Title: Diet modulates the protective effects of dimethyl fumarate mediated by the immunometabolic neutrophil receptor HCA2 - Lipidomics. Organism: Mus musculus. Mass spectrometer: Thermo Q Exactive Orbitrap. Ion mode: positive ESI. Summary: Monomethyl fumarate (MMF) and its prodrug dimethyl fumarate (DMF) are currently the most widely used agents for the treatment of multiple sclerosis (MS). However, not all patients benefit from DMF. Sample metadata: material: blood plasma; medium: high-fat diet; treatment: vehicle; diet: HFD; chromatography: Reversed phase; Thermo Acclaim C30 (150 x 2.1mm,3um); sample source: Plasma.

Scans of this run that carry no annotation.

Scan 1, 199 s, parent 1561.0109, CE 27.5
mz,intensity
146.9814,5
163.0070,5
229.7083,5
273.5952,6
290.7370,5
390.9631,6
406.4940,7
459.2476,36
485.2657,100
518.3190,33
544.3400,75
612.1290,7
650.1005,8
718.8545,7

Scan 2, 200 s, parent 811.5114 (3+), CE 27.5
mz,intensity
177.1125,14
239.1500,5
283.1757,4
309.2795,100
310.2823,16
327.2020,4
2071.3687,4

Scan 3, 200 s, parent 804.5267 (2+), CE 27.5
mz,intensity
111.0439,6
113.0595,7
131.0704,10
133.0863,100
137.0600,5
175.0969,8
177.1127,37
221.1391,7
239.1481,6
283.1777,8
283.2634,7
287.1493,5
309.2795,94
310.2841,8
327.2008,9
331.1792,6
688.1953,6
1018.7062,5

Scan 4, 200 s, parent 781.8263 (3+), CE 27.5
mz,intensity
177.1121,13
195.1232,6
232.2346,5
243.1229,5
283.1773,6
307.2647,12
309.2793,100
310.2835,9
321.6609,5
836.3152,7
992.6375,6

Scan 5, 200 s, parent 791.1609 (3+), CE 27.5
mz,intensity
177.1122,19
184.0726,5
202.5046,4
239.1494,10
283.1736,6
283.2632,17
309.2798,100
310.2825,15
331.1805,5
508.2200,5
703.9862,6
883.7097,7
1343.3782,7

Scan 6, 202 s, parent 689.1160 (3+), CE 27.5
mz,intensity
177.1126,15
283.2641,5
309.2795,100
310.2828,21

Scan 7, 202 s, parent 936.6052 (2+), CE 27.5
mz,intensity
133.0863,43
177.1127,16
309.2794,100
310.2828,19

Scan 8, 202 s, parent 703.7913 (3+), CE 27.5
mz,intensity
177.1126,12
309.2795,100
310.2834,11

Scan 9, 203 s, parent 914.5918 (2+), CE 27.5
mz,intensity
131.0708,5
133.0863,45
177.1126,14
309.2795,100
310.2840,4

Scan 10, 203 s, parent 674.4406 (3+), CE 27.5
mz,intensity
177.1127,16
184.0739,9
283.2639,6
309.2795,100
310.2828,20

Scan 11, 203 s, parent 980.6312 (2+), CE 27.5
mz,intensity
177.1125,11
309.2794,100
310.2828,19

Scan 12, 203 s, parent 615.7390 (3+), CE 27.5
mz,intensity
133.0863,87
133.0941,14
154.2028,12
177.1122,21
229.8701,15
283.2642,89
296.1094,19
309.2800,100
438.5947,17
1181.2955,23

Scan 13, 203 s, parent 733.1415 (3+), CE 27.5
mz,intensity
177.1125,14
309.2796,100
310.2829,19

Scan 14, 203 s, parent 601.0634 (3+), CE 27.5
mz,intensity
125.8638,36
133.0857,69
144.1516,42
180.9218,48
235.3004,52
309.2796,100
331.2673,56
372.8569,63
386.5175,59
839.9244,73
1345.1925,100

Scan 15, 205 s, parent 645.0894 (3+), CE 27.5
mz,intensity
133.0864,44
177.1120,14
199.0968,5
221.1376,4
283.2634,10
309.2791,100
310.2838,9
331.4839,4
556.9814,5

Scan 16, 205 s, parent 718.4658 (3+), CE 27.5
mz,intensity
177.1126,14
309.2794,100
310.2824,11

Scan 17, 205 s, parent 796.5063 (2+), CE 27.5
mz,intensity
111.0442,6
113.0596,8
131.0707,11
133.0863,100
134.0898,7
137.0603,8
155.0707,9
175.0969,6
177.1127,31
239.1509,9
283.1767,10
309.2796,74
309.3147,5
310.2833,15
327.2023,8
371.2289,5
375.2029,8
1522.1064,4

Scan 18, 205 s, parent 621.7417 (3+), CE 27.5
mz,intensity
129.9393,18
133.0861,40
154.5801,19
184.0733,80
235.8553,21
283.2645,100
332.3436,27
345.4196,23
393.9610,31
413.3100,26
941.0632,35
1208.1980,34

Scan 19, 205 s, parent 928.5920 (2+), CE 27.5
mz,intensity
133.0864,48
173.9952,4
177.1124,11
309.2796,100
309.3149,7
310.2835,24
484.6638,4
512.2538,4
601.3528,5
880.4459,5
890.1354,5
975.2527,5
1435.0350,6
1497.9249,6

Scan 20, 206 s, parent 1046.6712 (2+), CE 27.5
mz,intensity
174.5524,4
177.1130,11
184.0737,9
245.1976,4
309.2795,100
310.2845,15
442.3516,5
459.2504,10
485.2683,6
492.3118,17
518.3166,9
524.3640,8
544.3419,7
551.3882,11
592.6516,5
942.1377,6
948.0004,7
1539.4636,7

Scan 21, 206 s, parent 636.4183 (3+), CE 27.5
mz,intensity
133.0858,7
177.1121,6
184.0738,100
283.2635,20
310.2839,4
636.4188,6
1086.7969,5
1130.0179,5
1352.9684,5

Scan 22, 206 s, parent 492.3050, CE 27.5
mz,intensity
56.0414,21
86.0967,90
91.9490,100
146.9824,43
160.0265,22
424.2688,27

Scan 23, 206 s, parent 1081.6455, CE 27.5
mz,intensity
91.9520,56
104.1073,100
451.8396,13
485.2659,58

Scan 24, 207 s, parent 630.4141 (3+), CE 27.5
mz,intensity
133.0863,40
152.6026,4
167.4342,6
173.2110,5
177.1127,12
181.9053,5
231.0886,6
294.1105,7
309.2793,100
310.2847,11
553.0809,7
649.4379,7
1237.4148,9
1483.2335,8

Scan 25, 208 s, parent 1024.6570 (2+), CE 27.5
mz,intensity
177.1123,5
309.2793,100
310.2838,15
353.3043,5
486.2743,6
496.3440,5
497.9383,5
544.3436,7
825.7813,5
869.1787,5
1251.2621,5

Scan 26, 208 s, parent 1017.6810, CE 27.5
mz,intensity
91.9529,32
104.1074,70
133.0860,8
150.8734,7
184.0740,100
309.2828,9
327.0410,7
393.1197,9
496.3442,36
504.3435,14
512.8614,9
522.3537,30
850.5496,8
1015.7005,10

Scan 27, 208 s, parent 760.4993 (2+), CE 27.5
mz,intensity
111.0444,8
113.0601,6
131.0708,10
133.0864,100
137.0607,5
155.0709,6
175.0974,5
177.1125,27
184.0744,6
195.1228,4
199.0963,5
239.1491,5
243.1239,5
283.1767,8
283.2645,4
309.2798,49
331.1757,5

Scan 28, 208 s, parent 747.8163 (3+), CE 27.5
mz,intensity
177.1128,19
283.2637,26
309.2796,100
310.2835,13
1281.9088,4
1524.1415,5
1786.9886,5

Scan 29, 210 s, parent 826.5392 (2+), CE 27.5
mz,intensity
131.0706,4
133.0863,49
137.0601,4
177.1127,15
309.2795,100
310.2836,5

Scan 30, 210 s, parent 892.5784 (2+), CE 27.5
mz,intensity
133.0863,30
177.1126,10
309.2796,100

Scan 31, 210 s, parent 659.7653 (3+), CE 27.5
mz,intensity
177.1127,14
309.2795,100
310.2829,19
327.2023,4
619.1894,7

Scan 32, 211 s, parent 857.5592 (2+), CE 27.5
mz,intensity
133.0866,22
177.1124,10
283.2639,100
284.2666,18
309.2796,6
722.1055,5
815.3320,4
1404.4872,5

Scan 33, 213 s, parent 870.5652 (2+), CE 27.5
mz,intensity
133.0863,27
177.1126,10
309.2795,100
310.2833,5

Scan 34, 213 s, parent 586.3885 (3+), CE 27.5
mz,intensity
124.7581,12
133.0859,22
182.2378,15
209.7702,16
283.2633,25
309.2788,39
334.8871,18
432.5769,19
455.2351,20
459.2500,43
527.2552,100
825.7361,30
839.4360,24
1007.4917,28
1614.7645,27

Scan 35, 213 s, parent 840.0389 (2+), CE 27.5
mz,intensity
133.0863,37
155.0702,4
177.1127,12
309.2794,100

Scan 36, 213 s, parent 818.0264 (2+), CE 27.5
mz,intensity
113.0595,4
131.0702,5
133.0863,50
155.0705,4
177.1126,16
283.1771,4
309.2794,100
310.2839,7

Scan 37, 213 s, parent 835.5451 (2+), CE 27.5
mz,intensity
133.0864,30
177.1124,7
283.2639,100
309.2801,4
339.0237,4
646.9203,4
842.9136,6
1021.7399,5
1645.9746,5

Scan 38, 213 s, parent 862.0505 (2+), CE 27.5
mz,intensity
133.0864,32
177.1126,11
309.2795,100
310.2818,6

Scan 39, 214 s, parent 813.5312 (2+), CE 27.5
mz,intensity
133.0863,20
177.1129,7
283.2640,100
283.2929,7
582.7353,5
910.5295,4
1618.6428,5

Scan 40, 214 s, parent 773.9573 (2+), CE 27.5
mz,intensity
111.0441,6
113.0597,5
131.0705,6
133.0864,76
137.0597,5
155.0701,6
177.1129,20
195.1238,4
239.1495,7
243.1230,5
283.1756,5
309.2797,100
309.3151,6
310.2844,4
331.1740,5

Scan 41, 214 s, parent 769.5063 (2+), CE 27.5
mz,intensity
121.4852,4
124.6679,5
133.0861,27
177.1128,10
192.2030,5
283.2638,100
525.0496,4
636.5910,5
1400.6244,5

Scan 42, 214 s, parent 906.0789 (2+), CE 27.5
mz,intensity
133.0864,25
177.1127,9
268.9912,4
289.8763,4
309.2796,100
310.2844,4
384.6508,5
435.3897,4
440.0541,5
458.4613,5
550.6434,4
1086.1647,6
1182.2972,6
1722.3969,6

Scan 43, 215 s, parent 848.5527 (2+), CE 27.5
mz,intensity
133.0863,29
177.1127,8
309.2796,100

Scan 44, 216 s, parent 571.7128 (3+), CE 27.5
mz,intensity
126.9512,5
133.0858,5
146.9816,6
184.0737,11
223.7251,5
247.2589,5
321.1033,6
380.1898,6
511.2858,11
512.2844,100
537.5565,7
649.3149,7
751.7913,7
795.0807,9

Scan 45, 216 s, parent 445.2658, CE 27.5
mz,intensity
67.0373,10
91.9530,41
97.9726,12
146.9825,15
207.1973,14
239.0872,13
342.6604,13
381.7763,14
445.2712,100

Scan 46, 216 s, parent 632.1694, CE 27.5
mz,intensity
68.0696,12
89.0600,20
91.9525,25
126.1672,13
201.1294,14
374.6688,16
455.9427,19
572.1488,41
604.1725,30
614.1613,36
632.1718,100

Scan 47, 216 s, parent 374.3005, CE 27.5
mz,intensity
68.9382,2
91.9479,2
91.9531,5
103.1053,2
149.8438,2
374.3039,100

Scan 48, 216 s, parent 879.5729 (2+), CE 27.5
mz,intensity
123.8358,12
133.0860,42
139.5070,11
144.8065,14
148.6989,13
154.2337,14
160.9912,14
177.1121,25
194.0083,16
231.9581,18
283.2627,100
309.2795,26
325.0539,22
391.7479,21
737.5252,26
1278.8003,31
1742.9287,25

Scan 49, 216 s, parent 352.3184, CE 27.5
mz,intensity
62.0639,44
88.1199,51
91.9498,99
91.9548,75
95.0857,60
107.9636,59
121.1012,56
261.1962,65
309.3633,62
335.2956,100

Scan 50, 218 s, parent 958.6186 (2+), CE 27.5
mz,intensity
133.0864,30
177.1124,11
276.7661,5
279.7545,4
284.6745,4
309.2795,100
310.2860,6
375.1071,5
466.3881,6
928.5660,7
1480.7736,8
1777.7289,7

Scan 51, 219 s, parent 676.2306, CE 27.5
mz,intensity
557.1653,10
616.1790,100

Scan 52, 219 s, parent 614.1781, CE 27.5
mz,intensity
89.0600,3
91.9514,2
133.0862,2
555.1696,28
614.1834,100

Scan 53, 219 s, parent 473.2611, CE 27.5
mz,intensity
85.0614,5
91.9494,15
91.9542,8
146.9824,51
323.6783,7
327.2899,29
383.4154,7
473.2643,100

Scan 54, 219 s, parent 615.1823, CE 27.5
mz,intensity
58.8905,2
89.0600,4
91.9493,3
354.2445,2
556.1724,28
615.1862,100

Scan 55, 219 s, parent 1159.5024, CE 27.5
mz,intensity
91.9513,100
104.1075,63
115.9735,23
140.1408,23
408.4346,22
421.8106,28
616.1800,48
630.1900,80
701.2654,53
726.3018,27

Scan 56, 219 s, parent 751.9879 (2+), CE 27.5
mz,intensity
111.0446,6
131.0709,5
133.0863,62
137.0604,4
151.0971,4
155.0703,6
177.1127,15
243.1236,5
283.1762,6
309.2795,100

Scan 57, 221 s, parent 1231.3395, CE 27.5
mz,intensity
498.1515,33
524.1293,5
537.1396,7
542.1405,11
555.1502,6
556.1566,9
560.1562,6
570.1724,5
571.1805,42
579.1502,10
597.1610,15
615.1708,100
616.1750,11

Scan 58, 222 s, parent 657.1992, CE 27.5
mz,intensity
557.1652,12
616.1789,100

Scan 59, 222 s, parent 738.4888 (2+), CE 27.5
mz,intensity
111.0444,5
131.0708,4
133.0863,49
137.0606,4
177.1123,9
309.2796,100

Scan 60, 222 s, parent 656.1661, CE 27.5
mz,intensity
53.9353,6
57.9043,6
89.0601,6
91.9489,17
91.9546,12
165.7993,6
498.1488,17
521.1412,100
535.1537,10
550.1781,9
556.1730,11
579.1460,10
594.1685,36
612.1712,9
615.1859,96
631.9355,6
656.1683,27
